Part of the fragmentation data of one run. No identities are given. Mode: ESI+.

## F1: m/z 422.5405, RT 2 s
{131.0030, 941}; {149.0132, 1000}; {167.0246, 923}; {241.0646, 226}

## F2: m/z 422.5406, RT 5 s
{131.0019, 1000}; {149.0139, 659}; {167.0241, 588}; {290.9294, 166}

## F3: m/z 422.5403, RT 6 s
{131.0029, 842}; {149.0139, 1000}; {167.0249, 549}; {233.0331, 168}

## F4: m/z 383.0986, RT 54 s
{173.0527, 72}; {191.0343, 62}; {191.0596, 86}; {203.0544, 1000}; {205.0689, 258}; {207.0907, 88}; {219.0899, 109}; {237.1035, 130}; {309.1257, 62}; {383.0990, 71}

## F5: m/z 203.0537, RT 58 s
{93.0205, 87}; {118.0642, 52}; {127.0383, 98}; {131.0021, 127}; {146.0607, 62}; {146.9975, 54}; {149.0126, 174}; {155.0350, 1000}; {156.0389, 157}; {167.0235, 80}

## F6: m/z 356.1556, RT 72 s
{85.0278, 80}; {113.0214, 88}; {131.0045, 71}; {141.0200, 278}; {145.0874, 1000}; {146.0887, 117}; {147.0443, 97}; {163.0981, 135}; {167.0247, 69}; {186.0572, 78}

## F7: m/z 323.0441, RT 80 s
{116.9631, 98}; {127.0396, 99}; {146.9764, 146}; {148.9907, 324}; {163.0412, 363}; {164.9857, 1000}; {187.0058, 116}; {205.0144, 182}; {206.9990, 95}; {261.0447, 153}

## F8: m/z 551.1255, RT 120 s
{135.0437, 51}; {145.0292, 64}; {163.0400, 1000}; {164.0430, 100}; {231.0197, 43}; {249.0289, 42}; {273.0286, 81}; {405.0716, 50}; {411.0623, 151}; {429.0713, 145}

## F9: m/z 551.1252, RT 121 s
{135.0450, 42}; {145.0289, 60}; {163.0402, 1000}; {164.0442, 106}; {249.0290, 35}; {273.0290, 52}; {374.0771, 48}; {405.0705, 45}; {411.0623, 112}; {429.0730, 175}

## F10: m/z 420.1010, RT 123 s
{135.0450, 124}; {145.0291, 113}; {163.0404, 1000}; {164.0438, 130}; {231.0195, 71}; {249.0293, 70}; {273.0285, 155}; {393.0509, 37}; {405.0704, 46}; {411.0638, 97}

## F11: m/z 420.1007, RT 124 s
{117.0347, 54}; {135.0443, 106}; {145.0291, 87}; {163.0401, 1000}; {164.0442, 95}; {231.0200, 44}; {249.0306, 69}; {267.0407, 55}; {273.0298, 128}; {411.0619, 66}

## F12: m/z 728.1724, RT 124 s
{163.0404, 979}; {164.0432, 106}; {215.0544, 32}; {355.1038, 146}; {374.0783, 96}; {375.1281, 93}; {377.0859, 1000}; {378.0884, 133}; {429.0711, 39}; {585.1118, 61}

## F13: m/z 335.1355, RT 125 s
{113.0229, 94}; {117.0340, 73}; {131.0014, 112}; {135.0458, 157}; {145.0281, 122}; {149.0131, 149}; {163.0400, 1000}; {164.0436, 102}; {167.0262, 67}; {305.0549, 71}

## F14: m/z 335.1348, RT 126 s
{113.0235, 116}; {131.0036, 121}; {135.0455, 185}; {145.0294, 109}; {149.0122, 110}; {159.1015, 99}; {163.0408, 1000}; {164.0435, 125}; {167.0218, 98}; {267.0393, 124}

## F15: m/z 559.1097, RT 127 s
{145.0316, 47}; {163.0409, 1000}; {164.0425, 109}; {203.0559, 33}; {330.9935, 39}; {377.0863, 465}; {378.0876, 56}; {378.9936, 33}; {409.0221, 96}; {410.0299, 43}

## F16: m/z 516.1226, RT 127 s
{135.0436, 64}; {145.0292, 124}; {163.0399, 1000}; {164.0442, 97}; {231.0171, 52}; {255.0194, 70}; {273.0284, 119}; {393.0536, 57}; {411.0610, 127}; {429.0732, 174}

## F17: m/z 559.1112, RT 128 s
{135.0445, 58}; {145.0304, 70}; {163.0401, 1000}; {164.0432, 103}; {215.0556, 31}; {377.0854, 426}; {378.0858, 57}; {378.9881, 52}; {391.0118, 40}; {409.0232, 123}

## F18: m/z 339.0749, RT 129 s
{89.0395, 89}; {135.0447, 261}; {145.0292, 214}; {163.0401, 1000}; {164.0443, 123}; {215.0227, 90}; {237.0292, 228}; {249.0290, 99}; {255.0170, 92}; {273.0304, 224}

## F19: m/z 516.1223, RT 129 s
{135.0452, 90}; {145.0300, 51}; {163.0403, 1000}; {164.0424, 55}; {249.0284, 57}; {255.0209, 52}; {273.0322, 106}; {393.0510, 71}; {411.0635, 105}; {429.0738, 162}

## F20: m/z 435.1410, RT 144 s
{123.0442, 192}; {139.0404, 134}; {147.0457, 173}; {151.0403, 724}; {152.0435, 63}; {165.0562, 118}; {303.0884, 1000}; {304.0921, 128}; {389.1758, 73}; {433.1736, 93}

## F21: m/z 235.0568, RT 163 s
{91.0543, 275}; {98.9750, 65}; {119.0496, 539}; {124.9923, 170}; {131.0027, 245}; {143.0032, 143}; {147.0456, 1000}; {149.0122, 243}; {161.0134, 171}; {167.0239, 144}

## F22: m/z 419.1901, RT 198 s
{158.9966, 96}; {183.0803, 84}; {219.0182, 91}; {263.1198, 72}; {283.1274, 75}; {347.1385, 80}; {365.1501, 333}; {366.1507, 73}; {417.2854, 80}; {419.1884, 1000}

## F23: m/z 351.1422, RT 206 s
{107.0493, 469}; {169.0512, 103}; {175.0341, 119}; {238.0505, 142}; {243.0182, 151}; {261.0310, 117}; {313.0405, 242}; {331.0500, 1000}; {332.0541, 166}; {349.0620, 621}

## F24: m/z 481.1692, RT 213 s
{177.0104, 39}; {317.0699, 235}; {318.0708, 41}; {481.1679, 1000}

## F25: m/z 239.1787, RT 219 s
{111.0579, 245}; {120.0625, 318}; {157.0553, 240}; {175.0656, 567}; {189.0809, 206}; {193.0761, 883}; {203.0974, 611}; {207.0918, 355}; {219.0919, 233}; {221.1076, 1000}

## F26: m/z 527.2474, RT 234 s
{285.0737, 40}; {525.1426, 57}; {525.2329, 771}; {527.2455, 1000}

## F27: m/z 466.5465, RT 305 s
{133.0653, 1000}; {134.0692, 99}; {267.9899, 39}; {319.1165, 85}

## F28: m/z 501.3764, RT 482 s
{203.0546, 197}; {204.0605, 51}; {205.0721, 69}; {365.1006, 50}; {498.2662, 45}; {501.3761, 1000}

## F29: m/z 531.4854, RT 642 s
{184.9853, 51}; {185.0431, 128}; {203.0518, 366}; {204.0561, 47}; {336.8052, 47}; {365.0578, 50}; {365.1058, 1000}; {366.1111, 184}; {381.8007, 64}; {531.4861, 415}

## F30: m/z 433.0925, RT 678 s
{90.9767, 75}; {129.9890, 69}; {158.9635, 79}; {184.9810, 448}; {185.0454, 160}; {203.0541, 451}; {252.9693, 128}; {365.1071, 1000}; {366.1073, 102}; {431.2661, 68}

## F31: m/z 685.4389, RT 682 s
{129.9889, 54}; {132.9865, 79}; {135.0013, 105}; {365.1054, 109}; {685.4337, 1000}

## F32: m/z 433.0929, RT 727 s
{90.9755, 66}; {135.0030, 38}; {158.9649, 106}; {184.8902, 51}; {184.9818, 75}; {185.0410, 173}; {203.0533, 422}; {204.0580, 30}; {365.1054, 1000}; {366.1093, 105}

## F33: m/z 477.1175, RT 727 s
{90.9772, 95}; {132.9880, 110}; {135.0031, 901}; {184.9822, 70}; {185.0419, 224}; {203.0540, 337}; {226.9544, 112}; {270.9788, 97}; {365.1058, 1000}; {366.1107, 150}

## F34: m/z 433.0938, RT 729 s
{90.9765, 718}; {158.9650, 746}; {184.8885, 176}; {184.9821, 58}; {185.0421, 199}; {203.0530, 560}; {226.9534, 428}; {311.2958, 52}; {365.1053, 1000}; {366.1054, 119}

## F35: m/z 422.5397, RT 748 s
{98.9764, 138}; {112.9917, 123}; {119.0041, 112}; {131.0023, 1000}; {149.0133, 794}; {167.0233, 536}; {179.8828, 141}; {247.9082, 226}; {273.9199, 121}

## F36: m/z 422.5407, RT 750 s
{100.9945, 149}; {112.9919, 245}; {131.0025, 1000}; {149.0133, 763}; {167.0235, 628}; {219.8766, 182}; {247.9071, 231}; {351.9549, 194}

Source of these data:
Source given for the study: food metagenome
MS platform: maXis
This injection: extract: methanol; strain: apple variety Ribston Pippen; latitude and longitude as deposited: 33.07 N, 116.59 W; material: supernatant from fermenting juice; time: day 3 of fermentation; method: C18 reverse phase, positive ESI, maXis Impact HD
Title: GFOP - Food - Plate1-26;28
